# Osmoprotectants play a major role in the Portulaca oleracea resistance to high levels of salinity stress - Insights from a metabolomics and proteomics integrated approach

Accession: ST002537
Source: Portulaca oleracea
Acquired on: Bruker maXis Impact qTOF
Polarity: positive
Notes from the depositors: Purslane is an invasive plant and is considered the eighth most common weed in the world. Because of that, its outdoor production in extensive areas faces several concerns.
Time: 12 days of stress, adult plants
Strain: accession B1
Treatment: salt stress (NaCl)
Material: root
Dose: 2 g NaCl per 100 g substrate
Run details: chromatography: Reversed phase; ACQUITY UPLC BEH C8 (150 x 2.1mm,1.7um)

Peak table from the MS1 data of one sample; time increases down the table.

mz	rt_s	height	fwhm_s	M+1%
830.672	273	1.4e3	6	-
666.464	273	1.0e3	10	-
353.268	273	9.1e2	15	-
805.577	273	8.3e2	4	-
704.415	273	8.0e2	8	-
509.850	273	7.8e2	5	-
852.653	273	1.3e3	11	-
354.285	273	1.2e3	38	-
812.617	273	9.4e2	12	-
661.814	273	9.1e2	5	-
810.585	273	7.7e2	8	-
1139.913	273	7.7e2	7	-
490.861	273	7.4e2	13	-
324.153	274	1.0e3	46	-
371.228	274	7.6e2	7	-
382.302	274	7.3e2	5	-
840.653	274	1.2e3	6	-
315.157	275	9.6e2	31	-
1042.247	275	8.1e2	4	-
781.058	275	7.7e2	8	-
308.193	276	8.6e2	8	-
550.628	276	7.2e2	2	-
800.626	276	1.3e3	7	-
874.970	276	1.2e3	6	-
894.653	276	1.1e3	27	-
684.203	276	8.7e2	6	-
1099.787	276	7.3e2	7	-
430.913	277	1.3e3	38	-
722.515	277	1.1e3	8	-
700.509	277	1.0e3	5	-
959.963	277	8.4e2	9	-
571.388	277	8.1e2	4	-
492.838	277	7.3e2	5	-
855.622	277	1.2e3	14	-
805.581	277	7.7e2	4	-
797.916	278	9.8e2	3	-
817.263	278	8.8e2	13	-
838.600	279	1.2e3	37	-
670.510	279	1.1e3	14	-
313.275	279	1.1e3	14	-
